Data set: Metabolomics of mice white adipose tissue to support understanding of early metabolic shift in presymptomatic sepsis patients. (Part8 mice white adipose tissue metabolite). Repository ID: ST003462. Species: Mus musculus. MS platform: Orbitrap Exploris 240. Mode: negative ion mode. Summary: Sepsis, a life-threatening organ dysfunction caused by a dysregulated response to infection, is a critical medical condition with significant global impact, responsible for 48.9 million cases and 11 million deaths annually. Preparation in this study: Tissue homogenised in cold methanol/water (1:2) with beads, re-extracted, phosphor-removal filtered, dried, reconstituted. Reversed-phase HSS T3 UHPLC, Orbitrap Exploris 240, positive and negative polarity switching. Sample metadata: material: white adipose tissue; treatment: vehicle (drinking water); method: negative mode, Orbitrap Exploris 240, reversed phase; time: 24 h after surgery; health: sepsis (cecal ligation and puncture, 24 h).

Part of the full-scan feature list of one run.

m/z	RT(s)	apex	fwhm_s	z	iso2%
289.945	335	4.2e5	4	1	66
630.182	335	4.1e5	2	-	-
265.004	335	4.0e5	4	-	-
418.039	335	3.0e5	3	-	-
467.933	335	2.8e5	4	1	-
302.172	335	2.7e5	3	-	-
244.130	335	2.5e5	3	-	-
542.061	335	2.4e5	3	1	-
426.073	335	2.1e5	3	-	-
318.010	335	1.7e5	3	-	-
383.116	335	1.5e5	3	-	-
496.055	335	1.4e5	4	-	-
254.976	335	1.2e5	3	-	-
347.139	335	1.2e5	3	-	-
312.951	335	1.1e5	4	-	-
253.968	335	9.6e4	3	-	-
472.078	335	8.9e4	3	-	-
346.162	335	8.8e4	5	-	-
536.284	335	8.3e4	3	-	-
420.034	335	8.2e4	3	-	-
280.041	335	6.9e4	3	-	-
374.049	335	6.2e4	3	-	-
297.939	335	6.0e4	3	-	-
387.237	336	4.1e5	3	1	-
302.136	336	2.4e5	3	-	-
501.080	336	2.0e5	3	-	-
299.064	336	1.9e5	3	-	-
359.230	336	1.7e5	3	-	-
359.194	336	1.5e5	3	-	-
408.178	336	1.3e5	2	-	-
361.105	336	1.3e5	3	-	-
455.932	336	1.2e5	4	-	-
377.989	336	1.0e5	4	-	-
355.000	336	1.0e5	4	-	-
322.980	336	1.0e5	3	-	-
477.211	336	9.8e4	3	-	-
367.960	336	9.4e4	5	-	-
337.008	336	8.9e4	2	-	-
347.037	336	7.8e4	3	-	-
306.999	336	7.7e4	3	-	-
143.935	336	7.7e4	15	-	-
326.992	336	7.1e4	3	-	-
503.080	336	6.2e4	3	-	-
300.963	336	5.9e4	3	-	-
392.035	336	4.0e5	3	-	-
382.006	336	2.9e5	3	-	-
298.966	336	1.9e5	3	-	-
371.977	336	9.1e4	3	-	-
376.981	336	9.0e4	9	-	-
372.985	336	6.0e4	3	-	-
286.177	337	2.9e5	3	-	-
400.170	337	7.4e4	3	-	-
478.243	338	1.8e5	3	-	-
256.955	338	1.1e5	26	-	-
758.397	338	6.5e4	3	-	-
188.986	338	2.8e5	3	-	-
126.881	338	2.5e5	13	-	-
765.917	338	1.4e5	3	2	-
164.836	338	1.3e5	13	-	-
346.047	338	1.2e5	3	-	-
304.097	338	9.5e4	3	-	-
336.018	338	7.7e4	3	-	-
170.833	338	6.7e4	12	-	-
494.790	338	5.7e4	15	-	-
470.226	339	3.9e5	3	1	-
208.065	339	1.1e5	3	-	-
332.183	339	9.9e4	3	-	-
402.149	339	7.4e4	3	-	-
197.890	339	6.9e4	24	-	-
288.157	340	2.5e5	3	1	-
357.214	340	2.0e5	3	-	-
302.136	340	1.5e5	3	-	-
330.167	340	1.2e5	3	-	-
316.188	340	2.2e5	3	1	-
317.126	340	2.2e5	3	-	-
245.114	340	2.1e5	3	-	-
302.172	340	2.0e5	3	-	-
267.073	340	1.9e5	3	-	-
424.058	340	1.9e5	3	-	-
415.231	340	1.3e5	3	1	-
393.128	340	1.2e5	3	-	-
414.029	340	9.5e4	3	-	-
459.222	340	9.0e4	3	-	-
404.000	340	7.6e4	3	-	-
416.165	340	7.1e4	3	-	-
405.008	340	6.5e4	3	-	-
331.112	341	2.0e5	3	-	-
344.183	341	1.6e5	3	-	-
329.183	341	9.5e4	3	-	-
495.044	341	7.4e4	5	-	-
399.272	341	7.2e4	3	-	-
528.269	341	6.8e4	3	1	-
342.992	341	5.7e4	3	-	-
316.036	342	3.7e5	3	-	-
306.008	342	3.5e5	3	-	-
341.984	342	1.8e5	3	-	-
272.162	342	1.6e5	3	-	-
343.981	342	1.4e5	3	-	-
308.005	342	1.2e5	3	-	-
360.178	342	9.3e4	5	-	-
307.016	342	8.7e4	3	-	-
514.214	342	7.2e4	5	-	-
319.045	342	6.3e4	3	-	-
350.136	342	5.7e4	3	-	-
692.338	342	5.7e4	3	-	-
332.183	343	3.0e5	3	-	-
207.931	343	2.1e5	13	-	-
400.257	343	1.9e5	3	-	-
304.869	343	1.5e5	72	-	-
602.317	343	1.3e5	3	1	-
197.902	343	9.3e4	11	-	-
123.902	343	7.7e4	6	-	-
339.838	343	7.2e4	13	-	-
511.793	343	6.0e4	24	1	-
162.839	344	4.0e5	25	-	-
231.135	344	4.0e5	3	1	-
215.869	344	2.9e5	11	-	-
346.162	344	2.4e5	3	1	-
380.146	344	1.1e5	3	1	-
134.988	344	7.1e4	12	-	-
231.871	344	6.7e4	11	-	-
238.969	344	6.5e4	3	-	-
389.053	344	2.2e5	3	-	-
358.123	344	1.7e5	3	-	-
131.035	344	1.7e5	3	-	-
172.868	344	1.6e5	12	-	-
379.024	344	1.6e5	3	-	-
328.188	344	1.3e5	3	-	-
326.830	344	1.2e5	13	-	-
368.995	344	9.9e4	3	-	-
182.897	344	8.8e4	25	-	-
344.055	344	8.5e4	3	-	-
207.837	344	7.2e4	11	-	-
92.920	344	7.2e4	12	-	-
429.160	344	6.9e4	3	-	-
351.144	344	6.9e4	3	-	-
163.941	344	6.1e4	11	-	-
160.842	345	4.0e5	25	-	-
125.873	345	2.6e5	11	-	-
137.899	345	2.1e5	12	-	-
217.866	345	1.9e5	11	-	-
127.870	345	1.7e5	11	-	-
757.365	345	1.5e5	3	-	-
167.928	345	9.6e4	11	-	-
185.845	345	9.1e4	12	-	-
453.149	345	8.3e4	3	-	-
189.858	345	8.2e4	12	-	-
257.913	345	8.2e4	12	-	-
193.877	345	7.8e4	23	-	-
248.887	345	7.8e4	13	-	-
205.840	345	7.6e4	11	-	-
153.900	345	7.4e4	23	-	-
347.139	345	6.2e4	3	-	-
208.065	345	5.6e4	3	-	-
371.266	346	2.4e5	3	1	-
170.871	346	2.2e5	13	-	-
239.903	346	2.2e5	11	-	-
229.874	346	1.9e5	11	-	-
128.878	346	1.7e5	13	-	-
211.918	346	1.5e5	11	-	-
183.848	346	1.2e5	12	-	-
219.845	346	1.2e5	11	-	-
187.861	346	1.2e5	12	-	-
238.858	346	7.5e4	11	-	-
221.843	346	6.9e4	13	-	-
318.167	346	6.3e4	3	-	-
431.215	346	6.2e4	3	-	-
424.058	346	1.4e5	2	-	-
273.109	346	8.8e4	3	-	-
358.198	347	2.2e5	3	-	-
498.246	347	1.8e5	2	-	-
593.311	347	1.7e5	3	2	-
290.115	347	1.5e5	3	-	-
403.068	347	9.6e4	4	-	-
302.172	347	7.6e4	3	-	-
308.989	348	3.8e5	4	-	-
710.243	348	3.8e5	2	-	-
318.029	348	3.3e5	3	1	-
344.965	348	2.3e5	3	-	-
254.080	348	2.2e5	3	-	-
477.257	348	2.1e5	3	-	-
288.067	348	1.9e5	3	-	-
530.169	348	1.9e5	3	1	-
421.209	348	1.8e5	3	-	-
380.183	348	1.7e5	5	1	-
461.172	348	1.7e5	3	-	-
286.091	348	1.6e5	3	-	-
528.099	348	1.5e5	3	-	-
301.026	348	1.3e5	3	-	-
219.101	348	1.1e5	3	-	-
538.164	348	9.5e4	3	-	-
358.071	348	9.3e4	3	-	-
349.152	348	9.1e4	3	-	-
288.157	348	8.8e4	3	-	-
256.077	348	8.4e4	4	-	-
370.995	348	8.0e4	3	1	-
304.996	348	7.6e4	3	-	-
378.945	348	7.4e4	3	-	-
331.006	348	6.8e4	4	-	-
367.002	348	6.4e4	3	-	-
